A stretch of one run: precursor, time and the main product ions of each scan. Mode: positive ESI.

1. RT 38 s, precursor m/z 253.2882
strong (>30%): 234.950 198.929 216.940
medium (5-30%): 180.923 236.950 150.164 95.108 235.953 79.045 138.945 199.927 231.940 234.983 174.985 234.855 168.927 202.045 186.094 97.989 130.099 214.917 112.075 249.938 212.916 178.097 211.995 159.114 184.146

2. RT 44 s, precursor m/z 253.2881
strong (>30%): 234.951
medium (5-30%): 198.931 216.943 236.948 235.952 183.913 158.935 221.935 183.012 154.949 217.940 135.959 76.045 205.122 101.950 218.904 233.915 138.963 156.975 118.000 215.021 234.843 158.901 132.903 160.920 168.051 174.987 199.937

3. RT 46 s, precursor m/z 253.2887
strong (>30%): 234.952 216.942 198.931
medium (5-30%): 236.953 235.953 218.941 217.941 208.927 98.986 111.116 116.060 181.922 200.925 167.917 180.921 188.999 107.102 192.977 199.931 115.962 194.945 250.898 153.055 202.011 201.926 238.912 97.066 125.101

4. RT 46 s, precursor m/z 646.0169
strong (>30%): 644.008
medium (5-30%): 403.317 644.086 197.124 445.872 476.754 608.735 109.922 445.024 162.080 327.740 644.212 448.924 437.953 442.825 443.851 473.146 359.263 478.010 534.764 304.130 389.869 407.392 552.894 467.726 568.773 202.062 331.222

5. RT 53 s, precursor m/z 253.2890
strong (>30%): 234.951 198.929 216.941
medium (5-30%): 199.938 217.938 200.927 99.987 236.949 235.949 201.922 152.948 213.918 168.920 189.967 218.939 230.948 141.026 213.941 140.062 198.957 104.963 166.041 222.934 121.102 214.940 157.973 125.940 238.940

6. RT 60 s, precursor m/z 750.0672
strong (>30%): 129.052
medium (5-30%): 705.979 130.055 347.314 723.999 128.046 602.017 644.011 603.449 490.441 534.419 514.367 53.021 481.794 130.158 547.271 571.355 280.087 611.057 660.980 551.670 521.030 582.038 584.477 601.073 596.753 100.959 303.022

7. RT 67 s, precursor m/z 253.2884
strong (>30%): 234.952 216.942
medium (5-30%): 198.931 235.954 236.946 168.973 200.927 174.984 106.078 214.960 98.117 165.921 197.133 117.994 110.072 178.916 99.992 175.992 72.934 116.007 150.969 156.975 146.995 198.850
weak (<5%): 169.012 236.892 167.037 208.930

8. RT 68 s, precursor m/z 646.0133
strong (>30%): 644.012
medium (5-30%): 280.906 495.668 512.845 471.521 423.832 476.143 373.020 393.237 584.261 442.135 549.408 644.455 329.221 421.789 218.046 434.826 478.818 545.264 474.253 556.415 643.022 302.213 466.866 638.413 513.795 599.096 631.410

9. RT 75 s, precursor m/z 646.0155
strong (>30%): 644.013
medium (5-30%): 418.923 467.098 491.305 406.886 425.840 569.332 355.883 388.360 505.475 405.064 427.117 375.886 359.244 567.446 353.876 420.817 643.824 447.910 286.034 429.005 359.100 435.971 331.219 441.859 453.845 526.840 572.096

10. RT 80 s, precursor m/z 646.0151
strong (>30%): 644.008
medium (5-30%): 468.775 442.014 622.029 412.346 534.088 484.831 444.483 496.784 215.123 274.144 644.112 360.254 427.174 437.495 527.310 602.024 495.907 351.125 438.427 523.779 294.252 455.973 466.965 489.297 414.322 494.885 614.748

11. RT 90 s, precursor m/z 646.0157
strong (>30%): 644.008
medium (5-30%): 490.785 452.503 344.799 456.529 541.071 415.375 455.876 467.463 414.885 442.779 414.852 325.276 327.359 538.964 547.350 344.954 487.277 580.265 424.213 494.831 566.783 567.782 486.806 337.098 458.336 488.793 341.220

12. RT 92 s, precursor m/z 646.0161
strong (>30%): 644.008
medium (5-30%): 427.832 352.945 389.402 511.248 535.697 136.077 558.757 428.865 317.213 313.201 474.829 441.463 532.747 458.332 462.803 641.123 451.823 548.695 548.881 261.168 548.774 646.023 356.881 454.841 472.862 450.307 392.866

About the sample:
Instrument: maXis
Run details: run type: blank; method: C18 reversed phase, positive mode, maXis Impact
Study: Metabolome vs Metagenome Project
Tags: Bacteria, ISS
Repository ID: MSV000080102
